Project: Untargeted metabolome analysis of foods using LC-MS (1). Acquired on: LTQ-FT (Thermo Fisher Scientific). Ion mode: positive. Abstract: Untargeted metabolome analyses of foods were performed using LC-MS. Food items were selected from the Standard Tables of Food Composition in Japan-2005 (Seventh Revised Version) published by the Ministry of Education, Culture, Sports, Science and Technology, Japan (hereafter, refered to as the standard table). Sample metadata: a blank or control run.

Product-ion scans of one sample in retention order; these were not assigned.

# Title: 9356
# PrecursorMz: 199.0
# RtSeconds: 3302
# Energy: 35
#Peak m/z  Relative intensity
158.0  100
181.2  69
97.3  43
106.8  36
110.9  35
93.1  34
80.9  20
98.7  19
87.9  18
109.6  17
94.9  16
101.0  16
134.9  15
139.0  14
107.9  13
171.1  13
128.1  12
141.3  11
154.7  9
163.2  9
122.7  8
156.2  8
153.2  8
99.7  7
128.8  6
$$$$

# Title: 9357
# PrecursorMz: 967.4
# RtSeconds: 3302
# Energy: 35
#Peak m/z  Relative intensity
545.4  100
913.3  72
932.0  57
948.5  53
940.8  39
$$$$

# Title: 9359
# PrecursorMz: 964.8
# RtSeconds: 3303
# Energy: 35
#Peak m/z  Relative intensity
775.4  100
270.1  62
416.0  51
774.7  51
797.1  39
776.0  31
$$$$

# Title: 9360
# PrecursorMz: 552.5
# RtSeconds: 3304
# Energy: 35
#Peak m/z  Relative intensity
380.4  100
201.7  59
535.0  59
198.4  24
$$$$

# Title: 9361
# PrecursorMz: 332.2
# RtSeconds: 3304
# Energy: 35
#Peak m/z  Relative intensity
314.1  100
315.1  93
227.0  53
265.0  53
243.1  47
297.0  43
237.4  27
212.7  23
225.1  22
153.4  19
322.5  18
233.3  16
291.1  16
255.2  15
136.9  13
156.9  12
241.2  10
269.3  10
114.7  9
223.2  9
211.3  8
253.1  8
283.2  7
191.2  6
$$$$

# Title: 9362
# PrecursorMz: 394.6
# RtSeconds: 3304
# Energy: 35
#Peak m/z  Relative intensity
335.1  100
251.2  89
255.1  87
149.9  21
352.1  21
$$$$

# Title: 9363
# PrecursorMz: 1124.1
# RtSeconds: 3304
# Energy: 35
#Peak m/z  Relative intensity
581.2  100
606.9  54
881.2  54
$$$$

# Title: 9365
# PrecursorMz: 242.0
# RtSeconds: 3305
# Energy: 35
#Peak m/z  Relative intensity
224.1  100
200.9  55
223.5  27
225.3  25
171.1  19
196.0  18
199.2  14
214.0  11
155.2  9
$$$$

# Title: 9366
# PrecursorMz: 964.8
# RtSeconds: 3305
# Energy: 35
#Peak m/z  Relative intensity
820.8  100
938.9  54
776.5  39
935.3  18
786.9  10
$$$$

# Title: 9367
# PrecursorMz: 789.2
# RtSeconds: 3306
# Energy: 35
#Peak m/z  Relative intensity
603.6  100
$$$$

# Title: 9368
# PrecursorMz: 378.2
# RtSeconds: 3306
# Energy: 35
#Peak m/z  Relative intensity
361.2  100
360.3  75
253.3  45
167.1  28
139.0  20
342.9  20
197.9  19
216.8  18
289.0  18
288.4  17
125.1  11
325.2  11
279.8  11
307.0  10
157.1  8
175.4  5
$$$$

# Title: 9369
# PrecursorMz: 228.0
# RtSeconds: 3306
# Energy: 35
#Peak m/z  Relative intensity
186.9  100
215.6  51
219.7  40
210.1  11
76.7  7
190.9  6
172.1  4
66.8  4
$$$$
